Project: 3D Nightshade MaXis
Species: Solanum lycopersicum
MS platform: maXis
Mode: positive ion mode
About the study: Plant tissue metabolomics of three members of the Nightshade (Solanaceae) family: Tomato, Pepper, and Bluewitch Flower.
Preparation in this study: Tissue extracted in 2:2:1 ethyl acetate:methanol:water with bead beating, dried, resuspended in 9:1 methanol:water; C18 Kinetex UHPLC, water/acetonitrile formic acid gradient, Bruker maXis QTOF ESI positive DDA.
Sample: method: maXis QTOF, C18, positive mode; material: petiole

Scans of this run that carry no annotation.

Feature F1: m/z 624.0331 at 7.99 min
MZ = np.array([393.971, 455.985, 477.989, 540.004, 558.014, 622.028])
abundance = np.array([35, 31, 44, 140, 44, 1000])

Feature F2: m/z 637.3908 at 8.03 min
MZ = np.array([211.097, 212.099, 271.114, 292.153, 554.406, 576.385, 577.373, 578.372, 635.372, 637.391])
abundance = np.array([1000, 133, 188, 124, 90, 97, 94, 92, 97, 533])

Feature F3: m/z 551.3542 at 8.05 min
MZ = np.array([167.069, 185.081, 197.127, 225.122, 327.105, 379.217, 439.230, 491.330, 549.336, 551.354])
abundance = np.array([77, 352, 71, 57, 59, 78, 163, 60, 58, 1000])

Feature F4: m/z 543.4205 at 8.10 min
MZ = np.array([156.066, 183.066, 185.083, 240.121, 258.134, 370.258, 371.260, 482.381, 483.387, 543.421])
abundance = np.array([93, 85, 45, 71, 152, 104, 52, 125, 82, 1000])

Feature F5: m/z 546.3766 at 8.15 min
MZ = np.array([167.070, 183.064, 185.081, 432.235, 434.250, 437.215, 543.422, 544.358, 544.423, 546.374])
abundance = np.array([120, 79, 175, 52, 158, 64, 115, 130, 77, 1000])

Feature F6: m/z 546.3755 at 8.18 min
MZ = np.array([137.060, 165.055, 183.065, 243.084, 377.193, 432.237, 434.250, 489.315, 544.358, 546.374])
abundance = np.array([64, 104, 183, 48, 75, 58, 199, 93, 135, 1000])

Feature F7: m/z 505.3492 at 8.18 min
MZ = np.array([281.099, 393.222, 394.228, 503.332, 505.348])
abundance = np.array([49, 61, 69, 194, 1000])

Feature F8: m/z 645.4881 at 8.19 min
MZ = np.array([195.102, 221.080, 267.085, 531.401, 568.422, 569.448, 645.489])
abundance = np.array([53, 141, 165, 94, 63, 63, 1000])

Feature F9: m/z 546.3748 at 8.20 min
MZ = np.array([137.060, 165.055, 183.067, 184.071, 185.082, 434.251, 489.312, 543.424, 544.360, 546.375])
abundance = np.array([61, 98, 130, 54, 88, 141, 85, 62, 169, 1000])

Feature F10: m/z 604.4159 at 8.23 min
MZ = np.array([391.207, 460.225, 461.231, 503.337, 504.340, 547.269, 548.270, 575.266, 579.289, 604.417])
abundance = np.array([79, 110, 93, 119, 72, 1000, 273, 97, 80, 462])

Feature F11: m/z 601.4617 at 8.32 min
MZ = np.array([236.124, 601.462])
abundance = np.array([37, 1000])

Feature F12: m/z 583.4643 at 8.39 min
MZ = np.array([210.114, 236.126, 238.108, 239.111, 254.150, 256.119, 257.119, 296.181, 368.243, 369.249])
abundance = np.array([80, 59, 1000, 177, 47, 196, 47, 51, 53, 42])

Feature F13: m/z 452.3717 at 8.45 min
MZ = np.array([136.113, 150.091, 164.108, 171.005, 189.017, 210.113, 228.124, 301.141, 413.265, 414.268])
abundance = np.array([53, 55, 52, 49, 64, 138, 48, 168, 1000, 213])

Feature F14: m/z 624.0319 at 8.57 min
MZ = np.array([393.969, 455.986, 475.992, 477.988, 540.005, 558.014, 622.028, 624.032])
abundance = np.array([33, 32, 32, 44, 138, 58, 1000, 33])

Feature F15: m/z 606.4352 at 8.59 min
MZ = np.array([217.123, 235.133, 258.150, 276.160, 277.162, 322.165, 336.182, 364.174, 434.289, 606.435])
abundance = np.array([357, 329, 606, 1000, 159, 461, 482, 164, 416, 368])

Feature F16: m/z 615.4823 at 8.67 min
MZ = np.array([161.137, 615.479])
abundance = np.array([43, 1000])

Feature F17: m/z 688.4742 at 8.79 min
MZ = np.array([244.132, 251.093, 308.150, 516.329, 575.497, 576.347, 628.450, 629.458, 686.460, 688.473])
abundance = np.array([103, 132, 219, 224, 152, 202, 245, 111, 132, 1000])

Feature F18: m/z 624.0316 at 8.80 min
MZ = np.array([455.986, 477.988, 540.005, 558.017, 622.029])
abundance = np.array([32, 61, 127, 40, 1000])

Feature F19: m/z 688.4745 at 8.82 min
MZ = np.array([244.134, 251.090, 262.146, 290.139, 308.147, 516.327, 576.352, 628.453, 629.453, 688.474])
abundance = np.array([91, 236, 85, 102, 109, 153, 134, 297, 129, 1000])

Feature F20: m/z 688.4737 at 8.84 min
MZ = np.array([251.092, 262.145, 290.139, 308.148, 516.326, 575.496, 576.350, 628.450, 629.454, 688.474])
abundance = np.array([194, 133, 157, 252, 165, 143, 189, 240, 113, 1000])

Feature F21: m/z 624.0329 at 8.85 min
MZ = np.array([393.968, 475.993, 477.990, 540.004, 558.014, 622.029])
abundance = np.array([32, 37, 47, 132, 42, 1000])

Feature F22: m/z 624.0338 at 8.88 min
MZ = np.array([331.955, 393.970, 455.987, 475.994, 477.988, 540.005, 558.018, 622.028, 622.462])
abundance = np.array([35, 33, 41, 36, 72, 156, 56, 1000, 79])

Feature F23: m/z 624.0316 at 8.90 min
MZ = np.array([393.971, 455.987, 475.993, 477.989, 540.006, 558.015, 622.029, 624.031])
abundance = np.array([32, 31, 31, 45, 140, 50, 1000, 32])

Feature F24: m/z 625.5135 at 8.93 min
MZ = np.array([329.954, 393.969, 413.975, 477.989, 478.991, 540.006, 541.009, 558.008, 622.028, 623.032])
abundance = np.array([63, 92, 64, 88, 55, 220, 72, 101, 1000, 659])
